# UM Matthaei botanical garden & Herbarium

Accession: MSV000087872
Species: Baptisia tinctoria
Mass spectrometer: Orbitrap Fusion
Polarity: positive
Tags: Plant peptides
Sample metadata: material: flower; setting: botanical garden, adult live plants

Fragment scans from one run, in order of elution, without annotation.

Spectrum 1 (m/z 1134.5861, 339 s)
strong (>30%): 222.0767 266.1020 276.0875 308.1122 322.0919 354.1180 407.3672
medium (5-30%): 85.0290 141.0183 191.1803 198.0758 217.1959 220.0963 249.0758 252.0863 336.1072 340.1021 746.2421

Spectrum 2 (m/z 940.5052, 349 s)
strong (>30%): 276.0866 322.0919 407.3669
medium (5-30%): 95.0859 177.1637 189.1635 191.1793 198.0759 203.1794 217.1952 248.0912 259.0594 277.0704 294.0971 305.0649 340.1026 746.4628
weak (<5%): 229.1955

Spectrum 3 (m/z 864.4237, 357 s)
strong (>30%): 327.2526
medium (5-30%): 147.0441 235.2054 253.2158 473.2874 491.2988 503.2846
weak (<5%): 93.0554 165.0545 207.9011 217.1949 345.2647 485.2750 495.3061 747.7056 838.2598

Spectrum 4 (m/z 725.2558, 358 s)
strong (>30%): 563.2022 725.2544
medium (5-30%): 328.0810 411.1905 489.1277 545.1918
weak (<5%): 176.0705 228.1020 326.0672 337.1152 338.1088 355.1285 378.0970 491.1398 648.5235

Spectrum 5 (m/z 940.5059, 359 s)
strong (>30%): 276.0865 322.0919 407.3668
medium (5-30%): 177.1631 189.1635 191.1792 198.0760 203.1797 217.1951 229.1951 248.0917 259.0598 277.0705 294.0964 305.0628 340.1023
weak (<5%): 201.1635 746.4603

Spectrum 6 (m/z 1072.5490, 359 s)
strong (>30%): 276.0864 322.0918 340.1024 407.3666
medium (5-30%): 95.0859 177.1635 189.1634 191.1793 198.0762 203.1792 217.1948 248.0916 259.0605 277.0708 294.0969 305.0655 746.4617
weak (<5%): 109.1013

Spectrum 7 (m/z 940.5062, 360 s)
strong (>30%): 276.0865 322.0918 407.3669
medium (5-30%): 177.1638 189.1637 191.1793 198.0759 203.1796 217.1949 229.1952 231.0652 248.0914 259.0598 277.0707 294.0969 305.0652 340.1023 746.4612

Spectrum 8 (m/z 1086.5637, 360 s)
strong (>30%): 276.0866 322.0920 340.1029 407.3673
medium (5-30%): 127.0394 177.1638 189.1636 191.1794 198.0756 203.1801 217.1961 248.0923 259.0620 277.0693 294.0973 305.0668 746.4662 747.6035

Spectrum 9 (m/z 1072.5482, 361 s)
strong (>30%): 276.0865 322.0919 340.1025 407.3670
medium (5-30%): 95.0861 141.0179 177.1637 189.1639 191.1793 201.1633 203.1792 217.1949 252.0863 259.0603 277.0709 294.0973 305.0650 746.4639

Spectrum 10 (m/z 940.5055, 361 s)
strong (>30%): 276.0866 322.0920 407.3669
medium (5-30%): 177.1639 189.1640 191.1790 198.0763 203.1795 217.1944 248.0912 259.0599 277.0707 294.0963 305.0649 340.1025
weak (<5%): 229.1951 235.0598 746.4612

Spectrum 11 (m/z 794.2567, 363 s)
strong (>30%): 473.1342 632.1990
medium (5-30%): 96.9242 382.2833 475.1488 614.1878 635.1827 794.2536

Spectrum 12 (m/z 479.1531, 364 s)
strong (>30%): 357.1157 479.1518
medium (5-30%): 303.1198 377.0827
weak (<5%): 180.8588 259.9662 355.9276

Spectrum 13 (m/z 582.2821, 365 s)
strong (>30%): 353.1127 385.1380 409.1763 550.2579
medium (5-30%): 87.0971 194.8211 200.7830 325.1180 335.1025 346.7593 402.3995 413.6745 441.2025 481.0831 494.1914 582.2830

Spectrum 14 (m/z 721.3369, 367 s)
strong (>30%): 303.1341 313.1180 474.1663 475.1745 615.2452 721.3305
medium (5-30%): 140.0708 174.0552 204.0652 206.0814 285.1227 331.1295 345.1446 416.1602 476.1809 506.1956 597.2313 647.2713

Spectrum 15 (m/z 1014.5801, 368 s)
strong (>30%): 276.0862 322.0916 407.3669
medium (5-30%): 114.8807 177.1653 191.1792 198.0764 217.1954 248.0917 252.0840 294.0978 305.0654 322.1276 340.1025 396.1663 670.4696 746.2956 758.6725

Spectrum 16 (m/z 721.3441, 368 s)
strong (>30%): 303.1342 313.1183 474.1656 475.1721 615.2443 721.3362
medium (5-30%): 140.0703 174.0544 204.0653 206.0811 285.1233 331.1296 345.1430 416.1593 476.1826 571.2516 597.2347 647.2747

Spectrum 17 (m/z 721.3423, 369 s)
strong (>30%): 303.1340 313.1182 474.1649 475.1740 615.2449 721.3350
medium (5-30%): 140.0706 174.0544 204.0650 206.0805 285.1226 331.1280 345.1439 434.1708 476.1794 506.1903 597.2332 647.2676

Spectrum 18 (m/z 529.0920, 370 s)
strong (>30%): 317.0112 343.0268 426.0642
medium (5-30%): 136.0390 140.0164 193.0608 243.0432 319.0273 455.2923 529.0891
weak (<5%): 80.0862 108.0444 146.8895 211.0716 215.7590 313.0286 455.7040

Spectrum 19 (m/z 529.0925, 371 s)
strong (>30%): 317.0112 343.0268 426.0631 455.2905
medium (5-30%): 136.0393 140.0167 193.0605 211.0718 243.0435 319.0273
weak (<5%): 77.0380 108.0444 112.0216 152.8418 367.1193 487.8966 529.0954

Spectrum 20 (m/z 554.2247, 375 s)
strong (>30%): 175.0389
medium (5-30%): 139.0388 151.0388 176.0469 301.0699
weak (<5%): 177.0547 510.7077

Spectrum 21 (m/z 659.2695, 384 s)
strong (>30%): 329.0839 659.2669
medium (5-30%): 73.9544 301.2960 309.8844 353.1735 407.6712 474.1629 514.2248 554.3718 604.9394 627.2421
weak (<5%): 74.0329

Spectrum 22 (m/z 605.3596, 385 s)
strong (>30%): 265.1801 341.1854 381.2172 605.3580
medium (5-30%): 135.0803 247.1434 568.4698
weak (<5%): 58.0658 206.1323 219.1593 297.7337

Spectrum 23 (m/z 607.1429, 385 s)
strong (>30%): 305.0414 467.0945 607.1408
medium (5-30%): 92.0674 167.8068 170.8363 425.2326

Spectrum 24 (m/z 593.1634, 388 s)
strong (>30%): 291.0625 453.1152 593.1628
weak (<5%): 285.0771 575.1572

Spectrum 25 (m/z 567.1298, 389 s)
strong (>30%): 567.1288
medium (5-30%): 137.0234 399.0861 431.1121
weak (<5%): 81.0495 82.0576 161.0588 224.9989 277.1344 283.0602 476.3398

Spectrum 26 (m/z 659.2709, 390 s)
strong (>30%): 204.0659 303.1350 325.1180 474.1660 627.2458 659.2661
medium (5-30%): 136.0746 166.0862 269.0810 285.1232 297.1244 405.1362 415.1520 432.1555 462.1664 467.2232 506.1905 609.2355

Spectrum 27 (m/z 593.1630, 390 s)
strong (>30%): 291.0624 453.1154 593.1634
weak (<5%): 100.0936 138.9115 147.8734 285.0748

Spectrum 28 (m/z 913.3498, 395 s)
strong (>30%): 244.1456 271.1689 301.1799 421.0930
medium (5-30%): 82.9036 203.1070 215.1062 217.1225 227.1069 245.1177 337.0712 355.0804 379.0791 391.0833 403.0807 457.1114 475.1208 523.1201

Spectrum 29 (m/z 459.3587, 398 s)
strong (>30%): 385.2834 459.3578
medium (5-30%): 297.0660 335.8982
weak (<5%): 70.8798 136.9363 179.2011

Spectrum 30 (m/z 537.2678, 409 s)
strong (>30%): 184.0731 537.2671
medium (5-30%): 104.1076 105.1109 167.0554 185.0762 299.0614 300.0616 373.3748 501.3197 519.3283
weak (<5%): 74.9545 104.0911 214.2461 286.7592
